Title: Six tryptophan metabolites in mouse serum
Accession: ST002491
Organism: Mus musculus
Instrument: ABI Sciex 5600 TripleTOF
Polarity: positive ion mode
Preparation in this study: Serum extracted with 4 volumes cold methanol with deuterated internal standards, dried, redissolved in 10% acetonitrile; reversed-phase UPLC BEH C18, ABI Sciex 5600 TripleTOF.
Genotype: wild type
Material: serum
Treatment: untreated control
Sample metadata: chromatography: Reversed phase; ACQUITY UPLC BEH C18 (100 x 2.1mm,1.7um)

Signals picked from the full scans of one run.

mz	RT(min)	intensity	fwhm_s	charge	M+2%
332.212	0.16	1.6e2	14	-	-
294.194	0.16	1.3e2	12	-	-
223.988	0.16	7.7e1	17	-	-
287.889	0.20	2.5e2	7	-	-
336.863	0.20	1.5e2	17	-	-
245.079	0.20	1.4e2	26	-	-
185.986	0.20	8.6e1	14	-	-
150.929	0.24	5.7e1	12	-	-
484.354	0.36	1.0e2	19	-	-
332.214	0.40	2.2e2	29	-	-
310.850	0.40	2.0e2	14	-	-
487.289	0.40	1.5e2	31	-	-
261.130	0.40	1.2e2	17	-	-
129.971	0.40	7.8e1	14	-	-
473.271	0.44	3.1e2	10	-	-
570.391	0.44	2.6e2	19	-	-
448.295	0.44	2.5e2	14	-	-
591.368	0.44	2.5e2	12	-	-
403.228	0.44	2.5e2	21	-	-
561.361	0.44	2.1e2	12	-	-
393.218	0.44	2.0e2	12	-	-
184.059	0.44	1.4e2	45	-	-
539.343	0.44	1.4e2	17	-	-
322.868	0.44	1.4e2	26	-	-
358.198	0.44	1.3e2	36	-	-
127.975	0.44	1.2e2	29	-	-
115.939	0.44	1.1e2	19	-	-
330.844	0.44	9.9e1	29	-	-
80.049	0.44	8.8e1	40	-	-
148.977	0.44	8.0e1	19	-	-
379.236	0.48	2.1e2	14	-	-
685.471	0.48	1.9e2	21	-	-
368.273	0.48	1.9e2	26	-	-
414.269	0.48	1.6e2	10	-	-
442.338	0.48	1.4e2	33	-	-
352.238	0.48	1.3e2	36	-	-
308.207	0.48	1.3e2	31	-	-
235.168	0.48	1.1e2	21	-	-
277.860	0.48	1.1e2	26	-	-
94.965	0.48	8.0e1	21	-	-
